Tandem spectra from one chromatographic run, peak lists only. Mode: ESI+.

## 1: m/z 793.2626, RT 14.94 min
240.766 <0.02>
258.979 <0.10>
277.019 <0.03>
326.808 <0.05>
345.128 <0.21>
363.174 <0.11>
371.272 <0.02>
431.322 <0.39>
432.399 <0.03>
449.193 <0.41>
450.315 <0.02>
483.381 <0.04>
498.572 <0.04>
517.365 <0.45>
518.332 <0.03>
535.176 <0.32>
560.800 <0.04>
564.798 <0.03>
602.734 <0.08>
603.338 <0.34>
604.291 <0.02>
621.382 <0.11>
671.214 <0.02>
672.057 <0.02>
689.096 <0.47>
690.170 <0.06>
704.001 <0.03>
707.326 <1.00>
708.385 <0.06>
729.119 <0.02>
743.808 <0.02>
753.675 <0.02>
773.638 <0.06>
774.664 <0.12>
775.385 <0.62>
776.443 <0.13>

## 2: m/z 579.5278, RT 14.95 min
117.137 <0.02>
133.058 <0.35>
134.160 <0.03>
153.202 <0.01>
161.208 <0.03>
169.188 <0.02>
177.210 <0.32>
178.177 <0.02>
183.180 <0.02>
195.174 <0.02>
205.080 <0.01>
221.243 <0.22>
222.230 <0.02>
239.298 <0.06>
253.113 <0.04>
265.159 <0.10>
266.251 <0.01>
283.352 <0.07>
284.202 <0.01>
297.308 <0.12>
309.331 <0.12>
310.331 <0.02>
327.294 <1.00>
328.286 <0.10>
341.293 <0.33>
383.178 <0.01>
385.257 <0.62>
386.297 <0.14>
447.489 <0.03>
473.455 <0.03>
491.454 <0.25>
492.485 <0.09>
534.747 <0.01>
535.474 <0.14>
536.530 <0.06>
561.078 <0.02>

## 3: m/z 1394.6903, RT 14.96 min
326.978 <0.41>
345.139 <0.11>
412.803 <0.48>
431.201 <0.22>
432.308 <0.07>
498.018 <0.13>
498.904 <0.82>
499.835 <0.15>
517.166 <0.21>
584.307 <0.17>
584.924 <0.68>
585.977 <0.19>
603.256 <0.25>
670.976 <0.99>
672.171 <0.14>
689.374 <0.27>
690.246 <0.07>
756.464 <0.07>
757.103 <1.00>
758.026 <0.17>
775.234 <0.19>
776.226 <0.06>
841.672 <0.07>
842.900 <0.43>
843.530 <0.21>
844.229 <0.11>
861.184 <0.13>
928.985 <0.39>
930.062 <0.13>
947.433 <0.07>
1014.889 <0.22>
1015.841 <0.09>
1033.350 <0.06>
1101.134 <0.12>
1187.505 <0.06>
1391.756 <0.05>

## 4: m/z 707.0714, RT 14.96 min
155.075 <1.00>
156.092 <0.12>
240.914 <0.56>
242.025 <0.07>
259.181 <0.11>
294.213 <0.10>
327.008 <0.39>
345.137 <0.10>
368.351 <0.30>
369.429 <0.07>
380.193 <0.29>
381.128 <0.06>
431.181 <0.06>
466.262 <0.14>
467.353 <0.07>
498.836 <0.10>
517.342 <0.09>
559.358 <0.13>
560.355 <0.07>
584.740 <0.07>
602.494 <0.07>
603.396 <0.11>
621.465 <0.06>
638.390 <0.07>
645.751 <0.28>
646.860 <0.06>
655.064 <0.37>
670.780 <0.10>
671.571 <0.21>
672.354 <0.07>
687.600 <0.15>
688.591 <0.14>
689.438 <0.46>
690.438 <0.09>
704.591 <0.16>
705.543 <0.06>

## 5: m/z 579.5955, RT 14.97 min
117.151 <0.03>
133.116 <0.39>
139.166 <0.02>
161.206 <0.03>
183.178 <0.02>
221.194 <0.19>
222.270 <0.02>
239.272 <0.06>
253.250 <0.03>
265.237 <0.10>
283.233 <0.07>
297.292 <0.14>
298.370 <0.03>
309.226 <0.13>
327.226 <1.00>
328.318 <0.14>
341.261 <0.39>
342.247 <0.07>
385.265 <0.69>
386.275 <0.15>
429.138 <0.02>
447.329 <0.03>
473.410 <0.02>
491.436 <0.26>
492.483 <0.08>
535.559 <0.18>
536.562 <0.06>
543.470 <0.06>
544.457 <0.02>
545.514 <0.02>
560.464 <0.03>
561.502 <0.06>
562.515 <0.04>
563.541 <0.03>
570.091 <0.02>
577.566 <0.02>

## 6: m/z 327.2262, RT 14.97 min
131.112 <0.04>
151.176 <0.02>
175.169 <0.05>
177.168 <1.00>
178.146 <0.04>
195.198 <0.04>
221.160 <0.56>
222.075 <0.05>
223.019 <0.02>
239.212 <0.47>
265.219 <0.24>
284.315 <0.06>
310.182 <0.03>

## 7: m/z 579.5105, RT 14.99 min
133.141 <0.32>
134.145 <0.02>
161.204 <0.02>
175.212 <0.01>
177.078 <0.28>
205.095 <0.01>
221.211 <0.20>
222.217 <0.02>
223.259 <0.01>
239.214 <0.04>
253.243 <0.04>
265.230 <0.11>
266.273 <0.01>
283.214 <0.05>
297.256 <0.10>
298.366 <0.02>
309.308 <0.10>
310.144 <0.01>
327.250 <1.00>
328.394 <0.11>
341.255 <0.37>
342.301 <0.06>
383.264 <0.02>
385.311 <0.64>
386.361 <0.12>
448.488 <0.01>
473.033 <0.02>
491.528 <0.27>
492.547 <0.10>
535.519 <0.18>
536.633 <0.06>
561.390 <0.02>

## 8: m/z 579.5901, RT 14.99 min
117.102 <0.03>
134.165 <0.01>
175.224 <0.01>
177.121 <0.28>
178.157 <0.02>
183.161 <0.02>
221.211 <0.21>
239.304 <0.05>
253.209 <0.03>
265.160 <0.11>
283.270 <0.06>
297.356 <0.14>
298.323 <0.02>
309.315 <0.12>
327.224 <1.00>
328.263 <0.13>
341.286 <0.40>
342.313 <0.07>
383.229 <0.02>
385.296 <0.59>
386.362 <0.15>
447.481 <0.04>
448.494 <0.01>
473.320 <0.03>
489.488 <0.01>
491.497 <0.24>
492.586 <0.06>
535.539 <0.18>
536.576 <0.05>
543.589 <0.04>
545.561 <0.02>
559.385 <0.01>
561.459 <0.07>
562.435 <0.02>
563.454 <0.04>
577.565 <0.02>

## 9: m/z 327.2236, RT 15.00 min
131.035 <0.02>
133.086 <1.00>
134.127 <0.07>
177.156 <0.46>
178.230 <0.04>
221.147 <0.34>
222.074 <0.02>
239.288 <0.19>
265.271 <0.02>
283.227 <0.16>
309.343 <0.15>
310.272 <0.02>

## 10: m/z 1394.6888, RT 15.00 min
326.902 <0.46>
327.970 <0.06>
345.281 <0.11>
412.797 <0.53>
413.953 <0.10>
431.337 <0.17>
498.878 <0.68>
499.909 <0.17>
517.208 <0.31>
518.350 <0.08>
584.958 <0.75>
585.916 <0.17>
603.178 <0.22>
669.899 <0.05>
670.953 <1.00>
672.121 <0.13>
689.354 <0.28>
756.087 <0.10>
756.988 <0.63>
758.043 <0.26>
775.193 <0.17>
842.010 <0.07>
843.073 <0.50>
844.130 <0.13>
861.274 <0.08>
929.061 <0.60>
930.117 <0.14>
947.160 <0.07>
1014.129 <0.07>
1015.274 <0.15>
1101.028 <0.15>
1119.379 <0.06>
1186.896 <0.09>
1356.759 <0.07>
1357.697 <0.05>
1359.307 <0.06>

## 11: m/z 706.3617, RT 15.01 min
155.043 <1.00>
240.283 <0.10>
241.060 <0.39>
259.200 <0.10>
294.235 <0.12>
326.847 <0.40>
327.980 <0.12>
345.280 <0.10>
367.789 <0.12>
380.082 <0.18>
431.186 <0.19>
449.362 <0.11>
466.278 <0.15>
498.953 <0.11>
552.398 <0.11>
559.434 <0.13>
560.358 <0.11>
602.554 <0.21>
603.379 <0.13>
611.715 <0.14>
638.033 <0.14>
645.610 <0.16>
646.637 <0.14>
654.914 <0.41>
655.929 <0.13>
669.383 <0.18>
670.674 <0.21>
671.508 <0.35>
672.606 <0.15>
686.667 <0.17>
687.599 <0.44>
688.638 <0.28>
689.493 <0.48>
695.689 <0.18>
704.039 <0.13>
704.640 <0.28>

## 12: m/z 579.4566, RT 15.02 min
133.081 <0.34>
134.026 <0.02>
155.190 <0.01>
161.174 <0.03>
169.062 <0.01>
177.106 <0.28>
178.096 <0.02>
183.213 <0.01>
205.180 <0.01>
221.243 <0.19>
222.198 <0.02>
223.273 <0.01>
239.249 <0.05>
253.140 <0.03>
265.173 <0.11>
283.350 <0.04>
297.314 <0.13>
309.281 <0.11>
327.323 <1.00>
328.267 <0.11>
341.361 <0.32>
383.315 <0.01>
385.275 <0.63>
386.360 <0.10>
429.353 <0.01>
447.538 <0.03>
473.069 <0.02>
491.473 <0.24>
492.463 <0.06>
535.435 <0.15>
536.508 <0.05>
561.228 <0.02>

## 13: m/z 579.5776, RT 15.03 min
125.092 <0.02>
133.142 <0.37>
161.101 <0.02>
183.092 <0.01>
195.231 <0.02>
205.084 <0.01>
221.121 <0.22>
222.156 <0.01>
223.250 <0.02>
239.288 <0.06>
253.160 <0.02>
265.124 <0.11>
266.182 <0.02>
283.323 <0.05>
297.321 <0.13>
309.377 <0.11>
327.228 <1.00>
328.282 <0.11>
341.319 <0.42>
342.292 <0.08>
383.383 <0.02>
385.294 <0.62>
386.295 <0.13>
429.171 <0.01>
447.449 <0.03>
473.278 <0.03>
491.444 <0.22>
492.591 <0.07>
533.475 <0.02>
535.467 <0.17>
536.536 <0.07>
543.461 <0.03>
561.368 <0.04>
562.362 <0.02>
563.409 <0.02>
577.605 <0.01>

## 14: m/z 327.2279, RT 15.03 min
89.016 <0.22>
89.967 <0.02>
131.132 <0.02>
133.161 <1.00>
175.094 <0.02>
177.212 <0.46>
178.229 <0.05>
195.215 <0.02>
196.113 <0.01>
221.132 <0.31>
222.226 <0.01>
239.240 <0.23>
240.243 <0.02>
264.984 <0.04>
283.354 <0.10>
309.241 <0.17>
310.325 <0.02>

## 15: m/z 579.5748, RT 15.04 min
117.138 <0.03>
133.118 <0.41>
134.177 <0.02>
161.150 <0.03>
177.217 <0.29>
178.221 <0.01>
183.216 <0.01>
205.085 <0.01>
221.115 <0.19>
222.165 <0.02>
239.225 <0.05>
265.251 <0.12>
283.256 <0.05>
297.341 <0.14>
309.324 <0.12>
327.234 <1.00>
328.255 <0.13>
341.312 <0.36>
342.295 <0.09>
385.298 <0.71>
386.397 <0.17>
447.530 <0.05>
448.494 <0.01>
472.945 <0.01>
491.481 <0.26>
492.564 <0.07>
535.551 <0.18>
536.616 <0.05>
561.424 <0.01>

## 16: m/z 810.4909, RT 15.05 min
233.100 <0.01>
259.190 <0.01>
345.253 <0.04>
363.277 <0.05>
406.493 <0.01>
431.267 <0.12>
432.332 <0.01>
449.215 <0.10>
450.189 <0.02>
517.242 <0.12>
518.334 <0.03>
535.193 <0.09>
536.272 <0.02>
537.664 <0.02>
584.780 <0.01>
603.307 <0.10>
604.366 <0.02>
621.137 <0.03>
689.319 <0.10>
690.394 <0.03>
707.241 <0.22>
708.317 <0.07>
754.554 <0.02>
761.026 <0.01>
773.624 <0.02>
775.195 <0.17>
776.320 <0.06>
790.516 <0.01>
791.550 <0.02>
793.240 <1.00>
794.264 <0.31>

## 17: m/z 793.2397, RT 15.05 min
240.842 <0.04>
259.197 <0.06>
277.180 <0.05>
326.868 <0.05>
345.263 <0.17>
346.174 <0.02>
363.150 <0.17>
364.319 <0.01>
412.754 <0.03>
431.262 <0.31>
432.268 <0.03>
449.238 <0.38>
450.447 <0.01>
499.081 <0.03>
517.161 <0.51>
518.273 <0.03>
522.425 <0.02>
535.310 <0.27>
536.236 <0.02>
575.561 <0.01>
603.216 <0.42>
604.357 <0.01>
621.206 <0.08>
671.133 <0.05>
687.737 <0.01>
689.339 <0.41>
690.143 <0.03>
707.193 <1.00>
708.262 <0.14>
720.484 <0.01>
734.414 <0.01>
754.712 <0.02>
756.783 <0.01>
774.429 <0.09>
775.253 <0.74>
776.300 <0.08>

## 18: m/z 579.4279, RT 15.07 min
117.088 <0.02>
125.164 <0.02>
127.172 <0.01>
134.153 <0.02>
161.186 <0.03>
177.204 <0.30>
178.192 <0.02>
197.195 <0.01>
221.098 <0.21>
222.143 <0.02>
223.196 <0.02>
239.293 <0.05>
253.284 <0.02>
265.246 <0.13>
283.249 <0.05>
297.309 <0.13>
309.279 <0.15>
310.285 <0.02>
327.211 <1.00>
328.293 <0.12>
341.218 <0.38>
342.276 <0.07>
383.354 <0.03>
385.217 <0.67>
386.284 <0.14>
429.213 <0.01>
447.532 <0.04>
448.437 <0.01>
473.146 <0.02>
489.699 <0.01>
491.455 <0.27>
492.598 <0.08>
535.499 <0.17>
536.570 <0.07>

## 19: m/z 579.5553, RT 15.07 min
117.108 <0.03>
133.169 <0.36>
169.163 <0.02>
177.160 <0.31>
178.127 <0.02>
221.125 <0.19>
222.193 <0.01>
223.266 <0.01>
239.215 <0.05>
265.248 <0.09>
266.306 <0.01>
283.128 <0.05>
297.273 <0.12>
298.298 <0.01>
309.214 <0.11>
310.262 <0.02>
327.269 <1.00>
328.348 <0.14>
339.305 <0.01>
341.288 <0.37>
342.371 <0.08>
383.267 <0.02>
385.323 <0.59>
386.317 <0.14>
429.333 <0.02>
447.541 <0.03>
473.190 <0.02>
491.511 <0.24>
492.516 <0.05>
535.448 <0.16>
536.441 <0.05>
543.330 <0.02>
545.595 <0.01>
560.851 <0.02>
561.510 <0.02>
563.513 <0.01>

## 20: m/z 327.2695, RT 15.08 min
89.070 <0.26>
133.070 <1.00>
177.172 <0.41>
195.074 <0.03>
221.170 <0.22>
239.276 <0.26>
240.172 <0.02>
265.248 <0.05>
283.343 <0.11>
284.261 <0.02>
309.345 <0.15>

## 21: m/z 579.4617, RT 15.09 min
117.144 <0.03>
125.155 <0.02>
133.045 <0.38>
134.137 <0.01>
139.168 <0.01>
161.121 <0.02>
169.191 <0.02>
177.107 <0.29>
178.222 <0.03>
183.175 <0.01>
205.072 <0.02>
221.251 <0.20>
222.278 <0.01>
223.269 <0.02>
239.218 <0.05>
253.317 <0.02>
265.224 <0.09>
283.283 <0.05>
309.263 <0.12>
327.321 <1.00>
328.371 <0.12>
340.692 <0.04>
341.388 <0.34>
383.305 <0.03>
385.312 <0.58>
386.338 <0.13>
447.532 <0.03>
448.688 <0.01>
473.128 <0.01>
491.468 <0.20>
492.570 <0.07>
533.381 <0.01>
535.465 <0.15>
536.551 <0.03>
561.375 <0.02>

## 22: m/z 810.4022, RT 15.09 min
259.217 <0.01>
277.182 <0.01>
327.079 <0.01>
345.164 <0.05>
363.236 <0.04>
368.448 <0.01>
424.958 <0.01>
431.222 <0.12>
432.312 <0.02>
445.197 <0.01>
449.232 <0.11>
450.275 <0.02>
517.226 <0.13>
518.366 <0.03>
535.137 <0.07>
536.317 <0.02>
537.551 <0.02>
538.726 <0.01>
551.482 <0.01>
603.277 <0.09>
604.299 <0.03>
621.234 <0.02>
689.198 <0.10>
690.264 <0.03>
707.282 <0.22>
708.373 <0.06>
754.312 <0.01>
755.309 <0.01>
773.773 <0.01>
775.232 <0.14>
776.284 <0.05>
790.741 <0.02>
791.653 <0.03>
793.282 <1.00>
794.272 <0.28>

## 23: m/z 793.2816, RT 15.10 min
241.110 <0.01>
259.203 <0.07>
277.181 <0.05>
326.756 <0.05>
345.231 <0.11>
363.149 <0.17>
411.797 <0.02>
412.683 <0.03>
413.377 <0.01>
431.282 <0.34>
432.165 <0.03>
440.892 <0.02>
443.389 <0.02>
449.221 <0.31>
450.199 <0.01>
499.564 <0.05>
517.260 <0.63>
518.401 <0.04>
535.213 <0.31>
584.938 <0.06>
597.434 <0.01>
603.250 <0.45>
604.446 <0.04>
621.397 <0.06>
669.388 <0.01>
670.878 <0.01>
689.251 <0.48>
690.379 <0.05>
707.252 <1.00>
708.404 <0.03>
711.850 <0.01>
736.617 <0.03>
756.827 <0.02>
773.418 <0.03>
775.193 <0.74>
776.240 <0.09>

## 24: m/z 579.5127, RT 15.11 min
133.147 <0.39>
134.115 <0.02>
139.154 <0.01>
175.101 <0.01>
177.167 <0.30>
178.209 <0.03>
183.234 <0.01>
205.178 <0.01>
221.135 <0.20>
222.119 <0.01>
239.266 <0.06>
253.135 <0.02>
265.217 <0.10>
266.240 <0.01>
309.215 <0.14>
310.326 <0.02>
327.256 <1.00>
328.251 <0.11>
339.301 <0.01>
341.316 <0.37>
342.347 <0.08>
383.370 <0.04>
385.247 <0.65>
386.372 <0.13>
447.452 <0.03>
473.140 <0.02>
491.461 <0.26>
492.521 <0.05>
535.530 <0.17>
536.612 <0.06>
560.982 <0.01>

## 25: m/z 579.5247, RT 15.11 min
117.136 <0.03>
133.072 <0.35>
161.175 <0.02>
169.173 <0.01>
177.212 <0.30>
205.082 <0.02>
221.200 <0.21>
222.236 <0.03>
223.196 <0.01>
239.210 <0.05>
253.212 <0.03>
265.222 <0.11>
266.330 <0.02>
283.222 <0.07>
297.258 <0.12>
298.313 <0.02>
309.203 <0.13>
310.165 <0.02>
327.271 <1.00>
328.309 <0.13>
339.351 <0.02>
341.337 <0.38>
342.328 <0.09>
383.422 <0.04>
385.273 <0.60>
386.301 <0.15>
491.436 <0.23>
492.516 <0.07>
533.524 <0.01>
534.683 <0.01>
535.489 <0.18>
536.592 <0.06>
543.434 <0.01>
545.469 <0.02>
559.417 <0.01>
561.463 <0.04>

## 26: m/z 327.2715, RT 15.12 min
89.072 <0.23>
117.111 <0.01>
133.141 <1.00>
134.155 <0.04>
175.036 <0.02>
178.226 <0.01>
180.159 <0.01>
195.182 <0.02>
221.225 <0.27>
222.223 <0.04>
239.219 <0.20>
265.143 <0.06>
283.265 <0.15>
284.319 <0.03>
309.245 <0.15>
310.383 <0.02>

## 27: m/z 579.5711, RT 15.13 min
161.152 <0.02>
169.174 <0.02>
177.112 <0.28>
178.089 <0.03>
183.145 <0.02>
205.086 <0.02>
221.115 <0.18>
222.187 <0.02>
239.173 <0.07>
253.309 <0.03>
265.260 <0.14>
283.252 <0.05>
297.272 <0.15>
298.300 <0.04>
309.251 <0.13>
310.261 <0.02>
327.275 <1.00>
328.285 <0.13>
341.269 <0.44>
385.351 <0.73>
386.400 <0.16>
429.126 <0.02>
447.489 <0.04>
473.230 <0.03>
491.570 <0.28>
535.532 <0.20>
536.639 <0.04>
561.284 <0.02>

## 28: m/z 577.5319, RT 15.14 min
125.123 <0.03>
134.152 <0.01>
139.087 <0.01>
151.121 <0.01>
153.093 <0.01>
165.116 <0.02>
177.198 <0.20>
195.192 <0.02>
221.188 <0.18>
222.183 <0.01>
223.238 <0.01>
239.285 <0.07>
265.235 <0.08>
283.271 <0.06>
309.220 <0.13>
310.156 <0.02>
327.271 <1.00>
328.357 <0.13>
339.305 <0.23>
340.338 <0.05>
383.231 <0.34>
384.274 <0.08>
427.471 <0.02>
445.521 <0.02>
471.438 <0.03>
489.480 <0.15>
490.504 <0.04>
533.597 <0.13>
534.588 <0.03>
559.447 <0.03>

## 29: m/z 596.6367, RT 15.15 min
341.314 <0.01>
385.325 <0.02>
577.526 <0.12>
579.448 <1.00>
580.586 <0.34>

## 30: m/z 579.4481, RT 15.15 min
117.131 <0.02>
125.151 <0.01>
133.169 <0.36>
167.219 <0.01>
177.200 <0.29>
178.232 <0.02>
221.207 <0.19>
222.238 <0.02>
223.279 <0.02>
239.190 <0.05>
253.258 <0.03>
265.251 <0.12>
283.224 <0.05>
284.344 <0.01>
297.260 <0.10>
298.309 <0.02>
309.233 <0.10>
310.282 <0.01>
327.267 <1.00>
328.326 <0.13>
339.273 <0.04>
341.242 <0.32>
342.263 <0.06>
383.353 <0.05>
385.301 <0.56>
386.410 <0.12>
403.380 <0.01>
447.539 <0.02>
473.198 <0.02>
489.571 <0.01>
490.883 <0.03>
491.550 <0.19>
533.604 <0.02>
535.482 <0.15>
536.531 <0.04>
560.888 <0.01>

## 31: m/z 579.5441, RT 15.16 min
133.130 <0.40>
177.181 <0.30>
195.245 <0.02>
205.064 <0.01>
221.154 <0.22>
222.101 <0.02>
223.274 <0.01>
265.300 <0.12>
266.306 <0.02>
283.171 <0.06>
297.364 <0.10>
298.307 <0.02>
309.238 <0.12>
327.218 <1.00>
328.241 <0.15>
339.403 <0.04>
341.309 <0.36>
342.355 <0.07>
383.232 <0.04>
385.285 <0.64>
386.432 <0.15>
447.462 <0.04>
448.541 <0.01>
473.423 <0.01>
489.442 <0.02>
491.486 <0.22>
492.560 <0.06>
493.455 <0.01>
533.542 <0.01>
535.385 <0.19>
536.594 <0.06>
543.450 <0.01>
559.549 <0.01>
560.581 <0.02>
561.598 <0.03>
577.447 <0.02>

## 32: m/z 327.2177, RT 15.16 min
133.169 <1.00>
177.190 <0.36>
178.208 <0.03>
195.112 <0.05>
221.255 <0.27>
222.256 <0.02>
239.223 <0.31>
240.179 <0.02>
283.215 <0.21>
309.226 <0.22>

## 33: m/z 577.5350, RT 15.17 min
123.133 <0.02>
139.084 <0.01>
151.095 <0.01>
167.215 <0.01>
175.167 <0.02>
177.117 <0.23>
178.189 <0.03>
179.174 <0.01>
221.192 <0.18>
239.182 <0.05>
265.236 <0.08>
266.296 <0.01>
283.194 <0.05>
295.299 <0.05>
309.326 <0.11>
327.214 <1.00>
328.353 <0.11>
339.238 <0.21>
340.238 <0.05>
381.196 <0.01>
383.207 <0.36>
384.420 <0.10>
427.060 <0.01>
445.370 <0.02>
470.986 <0.01>
471.663 <0.02>
489.537 <0.20>
490.513 <0.05>
533.649 <0.13>
534.539 <0.03>
559.204 <0.02>

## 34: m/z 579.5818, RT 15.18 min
125.130 <0.02>
133.166 <0.32>
134.130 <0.01>
139.148 <0.01>
155.187 <0.01>
161.177 <0.02>
177.177 <0.34>
178.204 <0.02>
183.106 <0.01>
221.180 <0.20>
222.218 <0.02>
223.199 <0.01>
239.296 <0.06>
265.280 <0.10>
283.296 <0.04>
297.288 <0.12>
298.271 <0.02>
309.273 <0.12>
310.232 <0.01>
327.276 <1.00>
328.364 <0.15>
341.323 <0.40>
342.414 <0.10>
385.326 <0.59>
386.331 <0.14>
429.343 <0.02>
447.459 <0.04>
473.116 <0.02>
491.463 <0.30>
492.509 <0.06>
535.445 <0.13>
536.431 <0.04>
561.307 <0.02>

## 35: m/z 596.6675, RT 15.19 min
327.362 <0.03>
385.388 <0.02>
577.520 <0.18>
579.482 <1.00>
580.522 <0.32>

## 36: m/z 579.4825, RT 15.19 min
125.160 <0.02>
133.105 <0.39>
139.167 <0.01>
161.151 <0.01>
175.172 <0.01>
177.187 <0.30>
183.186 <0.01>
205.167 <0.02>
221.171 <0.20>
222.270 <0.02>
223.231 <0.01>
239.159 <0.05>
253.038 <0.03>
265.226 <0.10>
266.278 <0.01>
283.313 <0.05>
297.367 <0.09>
298.359 <0.03>
309.216 <0.12>
327.270 <1.00>
328.328 <0.13>
339.293 <0.05>
341.263 <0.31>
342.357 <0.05>
383.340 <0.07>
385.289 <0.58>
386.348 <0.11>
429.130 <0.01>
447.519 <0.02>
489.509 <0.04>
490.831 <0.02>
491.482 <0.21>
492.536 <0.05>
533.536 <0.04>
535.482 <0.12>
536.489 <0.06>

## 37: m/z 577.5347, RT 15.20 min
133.153 <0.26>
153.167 <0.01>
161.190 <0.01>
177.133 <0.25>
178.179 <0.01>
179.187 <0.02>
195.223 <0.03>
221.115 <0.19>
239.192 <0.07>
265.235 <0.07>
266.311 <0.01>
277.195 <0.02>
283.230 <0.06>
309.234 <0.11>
327.282 <1.00>
328.393 <0.13>
339.327 <0.23>
340.387 <0.03>
383.314 <0.39>
384.414 <0.09>
445.479 <0.02>
471.038 <0.01>
471.682 <0.02>
472.462 <0.01>
489.404 <0.16>
490.487 <0.06>
533.494 <0.13>
534.560 <0.05>
559.302 <0.02>

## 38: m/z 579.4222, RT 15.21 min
117.158 <0.03>
134.175 <0.02>
177.131 <0.29>
178.201 <0.02>
221.110 <0.20>
222.225 <0.01>
239.196 <0.05>
253.249 <0.03>
265.234 <0.11>
283.280 <0.05>
309.343 <0.11>
310.328 <0.02>
327.230 <1.00>
328.320 <0.13>
339.386 <0.06>
341.200 <0.31>
342.334 <0.07>
383.253 <0.09>
385.256 <0.54>
386.391 <0.11>
447.470 <0.03>
471.444 <0.02>
472.879 <0.01>
489.402 <0.05>
490.463 <0.02>
491.469 <0.20>
492.663 <0.05>
493.484 <0.02>
533.415 <0.03>
534.489 <0.02>
535.522 <0.15>
536.557 <0.04>
543.338 <0.01>
560.594 <0.01>
561.456 <0.03>
577.659 <0.01>

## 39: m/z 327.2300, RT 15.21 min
89.100 <0.54>
157.100 <0.03>
161.169 <0.04>
175.076 <0.02>
177.201 <1.00>
221.244 <0.47>
221.949 <0.04>
239.277 <0.29>
240.295 <0.02>
265.142 <0.07>
282.742 <0.01>
283.345 <0.31>
309.272 <0.48>

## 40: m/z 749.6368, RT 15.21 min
155.092 <1.00>
156.167 <0.10>
240.293 <0.14>
240.967 <0.71>
259.249 <0.26>
276.182 <0.09>
326.881 <0.80>
328.144 <0.16>
345.000 <0.23>
380.245 <0.18>
406.445 <0.12>
412.968 <0.18>
431.117 <0.20>
449.399 <0.16>
466.212 <0.27>
498.512 <0.14>
499.223 <0.11>
516.953 <0.25>
552.218 <0.19>
584.964 <0.15>
602.498 <0.12>
603.243 <0.10>
638.275 <0.13>
645.435 <0.21>
646.338 <0.10>
670.523 <0.10>
688.557 <0.35>
689.584 <0.19>
698.010 <0.31>
699.125 <0.13>
724.361 <0.13>
730.441 <0.10>
731.442 <0.27>
732.627 <0.30>
733.595 <0.22>
747.382 <0.90>

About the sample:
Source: Natrarchaeobius haloalkaliphilus
Instrument: LTQ XL
Setting: hypersaline lake isolate
Material: archaeal biomass lipid extract
Project: Lipidome of archaea From Hypersaline Lakes2
Repository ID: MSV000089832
